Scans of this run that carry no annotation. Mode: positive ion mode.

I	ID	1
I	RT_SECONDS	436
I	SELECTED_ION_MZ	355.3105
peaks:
338.3373 [100.0]
339.3459 [81.3]
353.3122 [32.9]
312.8898 [32.4]
353.2805 [30.7]
313.2889 [30.1]
338.3783 [29.0]
168.1278 [27.3]
244.1471 [26.7]
75.9658 [26.1]
150.1454 [26.1]
127.0939 [25.6]
149.1278 [25.6]
159.8588 [25.6]
335.6711 [25.6]
321.3049 [25.0]
295.2766 [24.4]
234.2494 [23.9]

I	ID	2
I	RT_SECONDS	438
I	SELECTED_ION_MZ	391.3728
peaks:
195.1198 [100.0]
327.1974 [34.9]
389.1102 [34.9]
177.1189 [34.1]
295.2598 [32.5]
366.2043 [27.8]
369.2572 [27.8]
303.2915 [27.0]
135.0027 [25.4]
366.1700 [25.4]
375.2623 [22.2]
348.3124 [21.4]
345.2144 [20.6]
353.2696 [20.6]
371.7701 [18.2]
211.2392 [16.7]
133.1087 [13.5]
273.1057 [11.9]

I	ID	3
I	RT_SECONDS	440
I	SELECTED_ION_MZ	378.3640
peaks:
147.8137 [100.0]
267.1726 [86.2]
336.0508 [84.5]
363.3272 [67.2]
352.9930 [62.1]
87.0016 [56.9]
335.1831 [55.2]
366.0978 [50.0]
275.1190 [36.2]
375.4167 [36.2]
317.1960 [20.7]
375.9336 [19.0]

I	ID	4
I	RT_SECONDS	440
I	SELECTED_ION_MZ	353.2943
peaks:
338.3400 [100.0]
297.9263 [28.2]
284.2577 [27.7]
223.2138 [26.8]
313.2933 [25.0]
321.3176 [24.5]
245.2494 [24.1]
114.0937 [22.3]
129.0737 [22.3]
282.2816 [21.8]
95.0303 [21.4]
237.2134 [21.4]
290.2207 [20.9]
333.7819 [20.9]
339.6978 [20.5]
187.0375 [18.6]
332.3110 [16.8]
283.9927 [16.4]

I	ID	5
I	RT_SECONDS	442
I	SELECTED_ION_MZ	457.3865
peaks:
354.2171 [100.0]
426.3698 [100.0]
231.1384 [92.9]
201.1416 [85.7]
135.0075 [82.2]
282.0445 [76.8]
440.3512 [75.0]
389.2773 [73.2]
325.2928 [67.8]
424.0594 [66.1]
455.2882 [66.1]
211.0891 [62.5]
339.3168 [62.5]
377.2779 [58.9]
382.3197 [58.9]
420.2282 [58.9]
369.2845 [57.1]
373.7494 [57.1]

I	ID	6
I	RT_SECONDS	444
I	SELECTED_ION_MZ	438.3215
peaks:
200.8312 [100.0]
284.1975 [89.5]
427.8091 [87.7]
436.2680 [86.0]
298.2598 [80.7]
435.7195 [80.7]
142.8670 [78.9]
353.2655 [78.9]
406.0831 [78.9]
199.1286 [77.2]
187.1030 [75.4]
369.2285 [75.4]
293.1918 [73.7]
306.1264 [71.9]
125.8810 [70.2]
302.1284 [70.2]
207.1838 [66.7]
255.1076 [66.7]

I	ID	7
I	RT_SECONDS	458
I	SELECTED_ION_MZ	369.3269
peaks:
367.2738 [100.0]
310.7401 [49.0]
289.3539 [47.1]
302.2325 [46.1]
177.0292 [42.2]
275.1887 [42.2]
242.9180 [32.4]
299.1716 [26.5]
304.6834 [23.5]
181.9803 [22.6]
182.0367 [21.6]

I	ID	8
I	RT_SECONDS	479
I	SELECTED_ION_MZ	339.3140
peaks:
101.8834 [100.0]
152.1963 [91.6]
281.1567 [88.2]
208.1822 [86.5]
308.3700 [76.3]
240.0608 [67.8]
135.0031 [62.7]
258.8758 [59.3]
321.3287 [57.6]
323.8772 [45.8]
283.8527 [44.1]
243.1137 [32.2]
318.0019 [32.2]
317.8954 [25.4]
319.8606 [20.3]
337.6808 [20.3]

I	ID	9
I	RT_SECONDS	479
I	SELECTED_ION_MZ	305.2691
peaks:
256.2059 [100.0]
303.1216 [53.5]

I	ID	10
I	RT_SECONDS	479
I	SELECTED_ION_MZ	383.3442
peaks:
381.2943 [100.0]
180.1169 [42.2]
218.0358 [40.5]
359.1978 [38.0]
338.3430 [37.2]
330.8407 [34.7]
158.9599 [33.1]
173.0329 [33.1]
343.1700 [33.1]
379.8418 [33.1]
244.8700 [32.2]
187.0571 [31.4]
369.1895 [31.4]
327.2345 [30.6]
235.1802 [29.7]
340.1873 [29.7]
351.2501 [29.7]
175.7951 [28.9]

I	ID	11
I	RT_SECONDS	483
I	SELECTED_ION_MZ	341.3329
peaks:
185.1916 [100.0]
339.2913 [79.7]
240.2176 [67.2]
107.0862 [53.1]
301.2091 [50.0]
331.7819 [48.4]
178.9726 [46.9]
237.1432 [45.3]
302.2115 [45.3]
157.9976 [42.2]
262.8867 [42.2]
338.8917 [39.1]
339.2142 [39.1]
333.8149 [18.8]

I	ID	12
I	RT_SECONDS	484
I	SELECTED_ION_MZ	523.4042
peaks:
521.3353 [100.0]
381.2928 [58.2]
499.2657 [46.6]
479.9445 [43.8]
509.3882 [43.2]
144.0780 [38.3]
199.1006 [35.6]
245.1406 [34.9]
312.9890 [32.2]
227.1229 [31.5]
324.9304 [30.8]
94.0417 [30.1]
396.7851 [30.1]
454.4818 [29.4]
517.3149 [29.4]
252.0433 [28.1]
499.3102 [27.4]
413.3014 [26.7]

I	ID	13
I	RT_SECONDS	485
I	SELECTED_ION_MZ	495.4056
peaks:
381.3168 [100.0]
135.0104 [72.6]
362.9601 [69.9]
323.2469 [64.4]
226.9552 [57.5]
493.3106 [54.8]
381.2759 [53.4]
138.9155 [50.7]
118.0754 [48.0]
438.2869 [46.6]
223.1697 [45.2]
407.2876 [45.2]
412.4608 [43.9]
425.3230 [43.9]
493.2681 [37.0]
493.3188 [34.3]
400.8990 [30.1]
493.1399 [27.4]

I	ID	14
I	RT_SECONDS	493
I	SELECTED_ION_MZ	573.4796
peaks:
539.3445 [100.0]
571.3766 [79.0]
564.5099 [75.5]
442.3548 [70.9]
540.3802 [63.9]
177.1222 [60.5]
166.0937 [59.3]
539.5155 [59.3]
144.0854 [58.1]
254.1366 [58.1]
483.3698 [58.1]
571.0879 [58.1]
470.2381 [57.0]
571.3236 [57.0]
570.3739 [54.6]
552.0167 [52.3]
517.3297 [51.2]
556.5896 [51.2]

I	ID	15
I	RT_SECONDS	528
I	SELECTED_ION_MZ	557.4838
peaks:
554.3773 [100.0]
270.9892 [39.4]
554.8752 [38.9]
553.8898 [38.4]
555.3713 [33.5]
555.3266 [25.6]
555.4297 [25.6]
426.2633 [23.6]
265.9709 [23.2]
519.8441 [23.2]
353.9178 [22.2]
468.8790 [22.2]
352.8987 [20.7]
555.8942 [19.7]
135.0030 [19.2]
287.1376 [18.7]
471.3385 [17.7]
270.9630 [16.7]

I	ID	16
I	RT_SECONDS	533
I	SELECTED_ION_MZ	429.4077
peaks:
226.9512 [100.0]
427.3679 [40.5]
426.3643 [22.3]
105.0735 [15.9]
157.1035 [14.8]
158.9634 [14.8]
427.2961 [14.5]
121.1003 [14.2]
155.0908 [13.7]
225.1629 [13.1]
293.2839 [12.9]
233.1944 [12.6]
373.3189 [12.6]
175.1359 [12.3]
144.0112 [11.7]
258.1908 [11.7]
397.2217 [11.7]
184.1209 [11.4]

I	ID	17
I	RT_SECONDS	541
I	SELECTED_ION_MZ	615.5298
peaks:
582.8929 [100.0]
613.3407 [85.3]
477.3528 [66.4]
582.3969 [64.6]
613.7918 [61.2]
611.9302 [46.5]
612.3185 [46.5]
545.1034 [45.7]
404.9012 [44.0]
551.8380 [42.2]
583.9216 [42.2]
582.9266 [37.9]
191.0297 [36.2]
481.3757 [36.2]
267.8337 [35.3]
411.9231 [35.3]
425.3227 [35.3]
415.9070 [33.6]

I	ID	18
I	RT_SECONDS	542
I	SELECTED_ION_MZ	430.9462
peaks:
226.9530 [100.0]
362.9299 [49.4]
294.9323 [37.7]
429.1646 [26.1]
389.1675 [18.3]
90.9766 [17.9]
158.9597 [17.9]
429.3118 [17.9]
428.3778 [17.1]
311.3051 [16.0]
267.1307 [15.2]
415.2539 [15.2]
228.9460 [14.4]
364.0032 [13.6]
413.3865 [13.6]
209.9919 [13.2]
361.2065 [13.2]
224.9329 [12.8]

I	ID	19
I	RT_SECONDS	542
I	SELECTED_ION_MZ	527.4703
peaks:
525.2916 [100.0]
229.2845 [33.5]
455.9682 [31.8]
490.8047 [31.3]
451.8893 [29.6]
511.9024 [29.6]
507.4008 [29.1]
440.0592 [28.5]
180.1060 [26.8]
297.0104 [25.7]
116.1415 [25.1]
175.1332 [25.1]
482.7785 [25.1]
217.0317 [24.6]
265.9612 [24.6]
267.1666 [24.6]
515.2668 [24.6]
524.6100 [23.5]

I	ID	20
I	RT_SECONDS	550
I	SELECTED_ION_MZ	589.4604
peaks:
450.9816 [100.0]
587.4102 [88.6]
147.0841 [85.7]
226.9542 [82.8]
587.3264 [71.4]
502.8116 [68.5]
572.3563 [68.5]
135.0002 [67.1]
136.0825 [64.3]
308.1878 [64.3]
525.2663 [64.3]
181.0231 [61.4]
233.9181 [61.4]
315.0027 [61.4]
422.8719 [61.4]
362.9219 [60.0]
524.8240 [60.0]
575.5077 [60.0]

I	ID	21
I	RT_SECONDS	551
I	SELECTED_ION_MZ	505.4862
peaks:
313.3086 [100.0]
255.2641 [98.6]
117.0912 [96.2]
197.2301 [63.9]
256.2698 [38.5]
438.2290 [28.2]
95.9621 [26.8]
315.3161 [26.3]
97.1040 [25.8]
372.3575 [24.9]
472.3289 [24.4]
134.9176 [23.5]
142.1655 [23.5]
199.2302 [23.5]
113.1352 [23.0]
402.2992 [23.0]
503.3619 [23.0]
320.8759 [22.5]

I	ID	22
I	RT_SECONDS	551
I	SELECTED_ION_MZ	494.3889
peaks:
463.7870 [100.0]
491.3008 [98.2]
491.3654 [92.9]
265.9550 [87.5]
371.2305 [80.3]
459.8056 [76.8]
363.1576 [73.2]
226.9480 [71.4]
272.2095 [71.4]
491.8022 [71.4]
258.1079 [67.8]
288.9144 [67.8]
362.9270 [67.8]
469.3580 [66.1]
248.2856 [62.5]
465.3784 [62.5]
226.9686 [60.7]
369.2279 [60.7]

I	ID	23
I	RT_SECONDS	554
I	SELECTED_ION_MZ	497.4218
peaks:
226.9915 [100.0]
494.9319 [41.4]
294.9884 [37.5]
158.9916 [29.8]
495.3255 [22.4]
495.4561 [22.1]
495.3817 [21.8]
467.8753 [19.9]
494.4387 [19.2]
295.6951 [15.4]
381.4066 [14.7]
457.3238 [13.8]
481.3727 [13.8]
292.9738 [13.1]
385.0573 [13.1]
339.3030 [12.8]
362.9988 [12.5]
90.9934 [12.2]

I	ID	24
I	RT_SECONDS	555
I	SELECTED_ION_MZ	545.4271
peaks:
543.4807 [100.0]
543.3882 [75.9]
135.0281 [52.6]
271.0320 [43.6]
408.0274 [42.9]
214.7711 [38.3]
498.6955 [38.3]
476.4556 [36.8]
316.8445 [33.1]
477.0248 [33.1]
263.1653 [32.3]
512.4019 [32.3]
542.9985 [31.6]
335.2314 [30.8]
475.0217 [30.8]
479.9591 [30.8]
273.0291 [30.1]
543.4207 [30.1]

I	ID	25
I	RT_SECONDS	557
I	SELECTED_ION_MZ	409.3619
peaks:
270.9791 [100.0]
135.0060 [47.7]
391.3378 [44.9]
273.9818 [43.9]
372.9651 [43.9]
296.8904 [42.1]
289.0696 [40.2]
307.1582 [40.2]
358.3719 [40.2]
366.7460 [36.4]
222.9021 [35.5]
364.8734 [35.5]
407.2059 [34.6]
304.2876 [33.7]
367.2073 [32.7]
203.0145 [30.9]
386.2523 [29.9]
121.1090 [29.0]

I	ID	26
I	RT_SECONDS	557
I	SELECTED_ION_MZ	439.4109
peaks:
437.2337 [100.0]
223.1785 [82.7]
325.1854 [74.7]
301.2093 [70.7]
368.4515 [62.7]
173.0772 [58.7]
406.7776 [54.6]
421.3307 [53.3]
226.9552 [52.0]
371.1610 [52.0]
346.9477 [49.3]
371.2032 [48.0]
436.9130 [45.3]
288.0319 [44.0]
372.1662 [44.0]
437.3582 [42.7]
371.0345 [40.0]
135.8413 [38.7]

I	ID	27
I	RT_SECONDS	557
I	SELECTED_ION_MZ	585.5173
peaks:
294.9406 [100.0]
490.1701 [85.4]
552.3058 [82.6]
425.6924 [76.8]
525.3214 [75.3]
582.3813 [75.3]
567.5676 [73.9]
315.0021 [72.5]
135.0029 [71.0]
227.9516 [69.5]
561.3738 [68.1]
105.0715 [65.2]
437.2292 [65.2]
379.9345 [63.7]
493.9621 [63.7]
450.9761 [62.3]
447.8963 [56.5]
265.9514 [53.6]

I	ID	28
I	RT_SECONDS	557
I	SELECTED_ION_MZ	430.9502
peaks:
226.9517 [100.0]
158.9630 [25.7]
362.9239 [20.6]
311.3122 [15.7]
429.3192 [14.0]
171.7915 [13.7]
428.7362 [13.7]
228.9653 [13.4]
429.2885 [13.1]
253.8380 [12.6]
364.9266 [12.6]
291.2731 [11.4]
312.3137 [11.4]
386.8744 [11.4]
428.2913 [10.6]
429.2116 [10.6]
90.9756 [9.7]
145.9040 [9.7]

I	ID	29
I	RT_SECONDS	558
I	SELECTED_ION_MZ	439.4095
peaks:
437.2370 [100.0]
355.1803 [25.5]
298.0743 [24.5]
437.3655 [21.0]
323.9984 [20.0]
369.2845 [20.0]
399.1950 [19.5]
217.1195 [17.5]
310.7644 [17.0]
159.9195 [15.5]
222.1272 [13.5]
247.2076 [13.5]
115.8649 [11.5]
429.8615 [11.0]
430.1586 [11.0]
315.0061 [9.0]
433.4338 [8.5]
306.8965 [8.0]

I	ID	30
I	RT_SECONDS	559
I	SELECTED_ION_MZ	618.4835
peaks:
188.9722 [100.0]
309.1946 [96.4]
226.9587 [91.1]
243.9361 [83.9]
615.7256 [80.4]
430.9141 [78.6]
549.4210 [78.6]
615.4490 [76.8]
616.3776 [75.1]
616.3430 [71.5]
573.4373 [69.7]
594.7233 [69.7]
446.8729 [67.9]
551.8376 [67.9]
438.9615 [64.3]
552.9976 [64.3]
615.9603 [64.3]
616.4445 [64.3]

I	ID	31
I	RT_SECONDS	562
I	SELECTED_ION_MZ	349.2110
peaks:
347.1626 [100.0]
132.9919 [88.4]
347.2219 [79.1]
318.6618 [72.1]
304.9118 [46.5]

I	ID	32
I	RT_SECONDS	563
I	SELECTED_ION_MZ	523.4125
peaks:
521.3640 [100.0]
253.0710 [95.1]
385.1380 [86.9]
456.8469 [83.6]
252.8685 [75.4]
352.7727 [73.8]
347.2995 [72.1]
481.8995 [72.1]
521.1874 [68.9]
521.2914 [68.9]
409.1849 [65.6]
199.1539 [62.3]
521.3029 [62.3]
342.1415 [60.6]
359.2460 [59.0]
263.0899 [57.4]
508.5007 [55.8]
135.0051 [54.1]

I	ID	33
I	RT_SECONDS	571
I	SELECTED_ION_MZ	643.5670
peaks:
641.5864 [100.0]
640.9427 [86.2]
640.4221 [66.6]
641.4416 [60.1]
641.9434 [60.1]
640.5829 [56.5]
226.9468 [37.5]
283.2625 [34.5]
377.7408 [34.5]
631.2073 [32.1]
254.7860 [31.5]
216.9312 [29.7]
393.2756 [29.7]
135.0047 [29.1]
617.9086 [29.1]
271.9817 [28.0]
284.2672 [28.0]
367.2822 [28.0]

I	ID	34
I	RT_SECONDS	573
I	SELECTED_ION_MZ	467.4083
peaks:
265.9650 [100.0]
465.2518 [86.1]
437.2819 [70.8]
398.2879 [66.7]
257.9597 [62.5]
463.2151 [61.1]
224.9353 [58.4]
392.6880 [54.2]
453.3570 [54.2]
465.1617 [52.8]
464.2939 [51.4]
226.9420 [50.0]
465.3643 [45.8]
343.0948 [40.3]
383.1596 [40.3]
301.1600 [27.8]
310.9847 [26.4]
465.8229 [23.6]

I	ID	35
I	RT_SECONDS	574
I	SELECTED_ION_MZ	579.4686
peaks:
164.9217 [100.0]
576.8535 [88.2]
577.8624 [77.9]
226.9500 [72.1]
577.3815 [69.1]
513.8254 [67.6]
329.2198 [61.7]
190.0677 [60.3]
544.4704 [60.3]
211.1494 [57.3]
380.9465 [52.9]
544.7769 [50.0]
242.9235 [48.5]
429.2873 [48.5]
514.3036 [48.5]
446.8848 [47.1]
195.0994 [45.6]
122.0742 [44.1]

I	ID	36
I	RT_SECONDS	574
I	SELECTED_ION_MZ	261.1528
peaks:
259.1143 [100.0]
157.1854 [92.3]
213.0129 [78.5]
162.1034 [75.4]
192.7936 [75.4]
209.8991 [67.7]
233.0053 [67.7]
259.0780 [58.5]
179.8198 [55.4]
135.0025 [44.6]
244.1440 [43.1]
226.8016 [15.4]

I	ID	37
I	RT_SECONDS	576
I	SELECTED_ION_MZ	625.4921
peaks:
226.9466 [100.0]
623.4532 [37.3]
216.9172 [34.3]
301.1986 [32.5]
472.8123 [30.8]
603.4276 [29.0]
226.9699 [27.8]
543.2786 [27.8]
270.9701 [27.2]
345.1223 [27.2]
623.9055 [27.2]
423.9691 [26.6]
352.9073 [26.0]
498.9188 [26.0]
464.2275 [25.4]
557.2363 [25.4]
623.5178 [25.4]
430.9088 [24.8]

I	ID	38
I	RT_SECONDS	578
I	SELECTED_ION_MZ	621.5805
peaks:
313.3133 [100.0]
226.9468 [76.8]
255.2712 [68.8]
619.4695 [58.9]
598.9812 [58.1]
309.2361 [53.6]
446.8763 [53.6]
197.2211 [51.8]
291.2111 [45.5]
590.8993 [45.5]
331.1761 [42.0]
127.1499 [41.1]
270.9751 [39.3]
555.7564 [39.3]
255.2978 [38.4]
135.0072 [37.5]
265.9701 [37.5]
271.0047 [37.5]

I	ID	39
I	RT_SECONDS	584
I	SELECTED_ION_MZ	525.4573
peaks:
456.8519 [100.0]
252.8811 [91.4]
522.5898 [89.6]
182.8832 [86.2]
129.9887 [82.7]
286.2577 [81.0]
260.1382 [79.3]
365.1542 [77.6]
389.2967 [77.6]
490.8041 [75.9]
218.8176 [69.0]
265.9576 [69.0]
510.3900 [65.5]
523.5797 [65.5]
393.3318 [63.8]
432.7709 [63.8]
123.0283 [62.1]
391.0263 [62.1]

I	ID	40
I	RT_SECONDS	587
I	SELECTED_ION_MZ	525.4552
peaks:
522.5870 [100.0]
490.3276 [83.1]
522.4187 [75.4]
320.8605 [69.3]
264.9230 [61.6]
523.2605 [60.0]
321.8593 [58.5]
523.1331 [56.9]
371.7125 [55.4]
523.6120 [55.4]
510.4210 [53.9]
493.9919 [52.3]
226.9427 [50.8]
239.7548 [50.8]
522.3505 [47.7]
454.3241 [46.1]
458.2392 [46.1]
308.1978 [44.6]

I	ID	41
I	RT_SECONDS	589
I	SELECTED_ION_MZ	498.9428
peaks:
226.9521 [100.0]
362.9273 [95.1]
430.9181 [73.1]
363.9378 [28.6]
294.9377 [27.6]
497.2425 [23.3]
158.9666 [22.6]
129.9934 [18.0]
487.3279 [18.0]
495.5641 [17.7]
258.2483 [17.3]
319.1488 [17.3]
369.1967 [17.0]
429.3297 [17.0]
432.8925 [16.6]
171.1947 [16.3]
162.0608 [15.9]
227.9546 [15.2]

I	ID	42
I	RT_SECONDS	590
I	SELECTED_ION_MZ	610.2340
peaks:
355.0704 [100.0]
226.9506 [69.2]
270.9747 [66.0]
135.0027 [63.5]
357.0684 [55.1]
607.4221 [46.1]
356.0722 [44.9]
577.1501 [44.2]
371.1062 [42.9]
590.0698 [42.3]
400.9893 [41.0]
594.7780 [36.5]
147.0675 [32.1]
221.0818 [32.1]
300.0606 [32.1]
510.4676 [32.1]
248.9916 [31.4]
318.9146 [31.4]

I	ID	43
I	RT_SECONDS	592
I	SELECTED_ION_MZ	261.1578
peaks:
259.0769 [100.0]
259.1196 [39.0]
215.0917 [33.0]
180.1135 [26.0]
217.1395 [22.0]
251.9732 [18.0]

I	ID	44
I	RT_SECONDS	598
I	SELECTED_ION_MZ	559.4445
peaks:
491.9464 [100.0]
556.3624 [84.2]
405.7981 [64.6]
298.9095 [61.0]
421.9021 [59.8]
217.1076 [57.3]
242.9610 [54.9]
557.4144 [54.9]
431.9100 [53.7]
557.5131 [53.7]
556.8272 [52.5]
134.9888 [51.2]
278.2305 [51.2]
352.8921 [51.2]
448.8900 [51.2]
529.3190 [51.2]
535.5641 [48.8]
269.9577 [47.6]

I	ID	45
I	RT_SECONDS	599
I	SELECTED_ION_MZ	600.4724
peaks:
430.9180 [100.0]
226.9522 [95.5]
329.2444 [81.1]
432.9197 [52.3]
511.4919 [46.0]
598.8699 [46.0]
355.2137 [44.2]
431.8965 [41.5]
466.9109 [41.5]
597.9644 [41.5]
596.9630 [38.7]
597.3929 [38.7]
415.2331 [37.8]
107.9672 [37.0]
191.0652 [36.0]
566.8888 [36.0]
568.8379 [36.0]
448.9406 [35.1]

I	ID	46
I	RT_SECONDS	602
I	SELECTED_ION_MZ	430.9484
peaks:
226.9517 [100.0]
180.2256 [16.4]
158.9669 [15.6]
261.0565 [12.7]
116.8736 [12.5]
259.1148 [12.2]
177.0445 [11.3]
428.2486 [11.0]
361.6784 [10.5]
213.2597 [9.9]
227.9538 [9.4]
105.0895 [9.1]
296.9442 [8.8]
228.9585 [6.8]
256.1602 [6.8]
226.9844 [6.2]
429.3159 [6.2]
231.2194 [4.8]

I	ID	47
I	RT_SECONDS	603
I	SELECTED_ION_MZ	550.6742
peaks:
298.3462 [100.0]
539.6376 [65.4]
228.9073 [56.7]
318.0785 [50.0]
535.3192 [42.3]
409.2000 [41.4]
548.5128 [39.4]
548.6060 [39.4]
324.8650 [38.5]
377.1841 [38.5]
196.9912 [36.5]
491.5263 [34.6]
534.6885 [33.6]
184.9853 [32.7]
402.7604 [31.7]
469.2609 [30.8]
548.1912 [29.8]
429.1056 [28.9]

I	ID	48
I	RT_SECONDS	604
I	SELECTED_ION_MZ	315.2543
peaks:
283.8986 [100.0]
308.1599 [84.3]
143.9225 [79.0]

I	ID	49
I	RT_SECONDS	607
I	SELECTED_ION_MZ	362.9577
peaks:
158.9631 [100.0]
361.1324 [86.2]
226.9534 [79.8]
228.9643 [49.5]
159.0896 [45.9]
361.1068 [43.1]
224.9769 [37.6]
360.3585 [36.7]
361.1752 [31.2]
156.9507 [28.4]
227.1701 [11.9]

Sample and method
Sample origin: Homo sapiens
Instrument: maXis
Method: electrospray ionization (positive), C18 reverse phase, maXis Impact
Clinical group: healthy
Material: skin swab
Extract: ethanol-water (1:1)
Dataset: 3D molecular analysis of skin surface -man -Woman. MS/MS Data
MassIVE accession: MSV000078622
